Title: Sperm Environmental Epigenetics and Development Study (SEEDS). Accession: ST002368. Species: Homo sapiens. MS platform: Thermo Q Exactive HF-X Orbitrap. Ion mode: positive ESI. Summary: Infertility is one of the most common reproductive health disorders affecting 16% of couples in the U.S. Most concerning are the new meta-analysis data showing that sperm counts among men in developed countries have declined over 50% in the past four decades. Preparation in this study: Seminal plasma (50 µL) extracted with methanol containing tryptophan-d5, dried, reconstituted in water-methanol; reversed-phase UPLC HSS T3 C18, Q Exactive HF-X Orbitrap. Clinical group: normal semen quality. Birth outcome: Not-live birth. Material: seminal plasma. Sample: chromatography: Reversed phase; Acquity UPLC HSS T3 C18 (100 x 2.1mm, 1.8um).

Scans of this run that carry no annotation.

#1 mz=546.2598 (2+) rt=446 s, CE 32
mz: [110.0715, 120.0812, 249.1253, 267.1338, 356.6533, 399.1992, 399.7004, 460.2791, 501.2036, 537.2617, 615.2491, 797.3958, 825.3869, 826.3896]
rel: [10, 100, 12, 24, 10, 32, 11, 13, 13, 12, 41, 12, 33, 11]

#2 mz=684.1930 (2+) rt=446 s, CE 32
mz: [110.0714, 120.0812, 129.1027, 171.0320, 684.1921, 1345.3809, 1346.3813]
rel: [4, 1, 1, 1, 100, 21, 14]

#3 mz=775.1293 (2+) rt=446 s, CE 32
mz: [110.0714, 120.0810, 129.1024, 136.0755, 156.0770, 209.1402, 237.1248, 402.1759, 709.0881, 709.3467, 709.6024, 770.8677, 771.3896, 771.8976]
rel: [100, 16, 18, 16, 7, 9, 18, 9, 9, 23, 14, 10, 11, 8]

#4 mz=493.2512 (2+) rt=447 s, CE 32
mz: [72.0808, 88.0393, 113.0707, 114.0552, 187.1075, 195.1127, 212.1395, 240.1340, 251.1390, 463.2164, 532.2737, 533.2793, 647.2969, 746.3688]
rel: [86, 15, 31, 17, 13, 14, 100, 46, 14, 15, 72, 13, 40, 58]

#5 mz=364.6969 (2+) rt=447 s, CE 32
mz: [110.0712, 136.0757, 165.0553, 167.0923, 178.0607, 182.0810, 195.0882, 299.1996, 320.2221, 336.9283, 346.6837, 347.1829, 376.1631, 653.3519]
rel: [100, 100, 14, 22, 14, 16, 40, 21, 25, 14, 20, 42, 32, 16]

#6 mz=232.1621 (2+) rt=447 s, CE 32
mz: [55.0549, 81.0698, 84.0811, 85.0284, 143.0708, 165.1149, 183.9113, 188.1186, 199.9442, 201.0442, 201.9229, 217.9546, 219.0265, 223.1562]
rel: [22, 23, 31, 60, 52, 20, 100, 32, 29, 29, 19, 35, 19, 19]

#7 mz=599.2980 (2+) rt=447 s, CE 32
mz: [84.0809, 86.0965, 110.0713, 129.1024, 187.1444, 215.1404, 462.2959, 590.2927, 590.7932, 653.6827, 688.3558, 688.6887, 689.0224, 689.3528]
rel: [32, 100, 26, 51, 41, 19, 18, 41, 24, 20, 22, 58, 41, 22]

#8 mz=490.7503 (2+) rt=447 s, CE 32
mz: [84.0445, 84.0806, 86.0964, 88.0394, 110.0718, 129.1033, 133.0614, 156.0773, 201.1226, 446.3017, 447.3047, 464.2282, 482.2467, 490.7534]
rel: [21, 12, 27, 27, 46, 16, 18, 12, 20, 100, 18, 10, 10, 17]

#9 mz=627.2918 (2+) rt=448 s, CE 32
mz: [110.0715, 112.1123, 120.0810, 129.1024, 211.1809, 212.1400, 239.1789, 605.2984, 605.7948, 609.3886, 751.0402, 751.3739, 756.7134, 757.0502]
rel: [98, 63, 42, 34, 62, 34, 24, 100, 47, 24, 33, 30, 21, 24]

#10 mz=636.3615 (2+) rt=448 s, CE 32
mz: [101.0711, 110.0715, 120.0810, 129.1026, 136.0748, 185.1650, 213.1597, 261.1555, 360.2251, 444.2860, 521.2840, 618.3470, 636.3575, 931.5132]
rel: [44, 63, 27, 49, 28, 69, 38, 34, 26, 38, 27, 25, 100, 27]

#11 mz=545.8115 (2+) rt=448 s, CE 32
mz: [86.0965, 87.0553, 120.0813, 249.1253, 267.1340, 390.6861, 399.1991, 413.1958, 442.2712, 536.8085, 537.2831, 545.8110, 615.2491, 825.3882]
rel: [17, 14, 100, 11, 32, 12, 56, 14, 14, 19, 16, 42, 29, 33]

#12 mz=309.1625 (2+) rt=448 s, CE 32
mz: [110.0720, 156.0772, 163.0732, 169.0497, 190.8721, 197.6896, 208.8823, 216.3523, 218.8685, 220.8842, 236.8779, 262.8928, 302.7910, 315.1943]
rel: [47, 100, 8, 7, 9, 7, 21, 7, 15, 7, 9, 21, 8, 7]
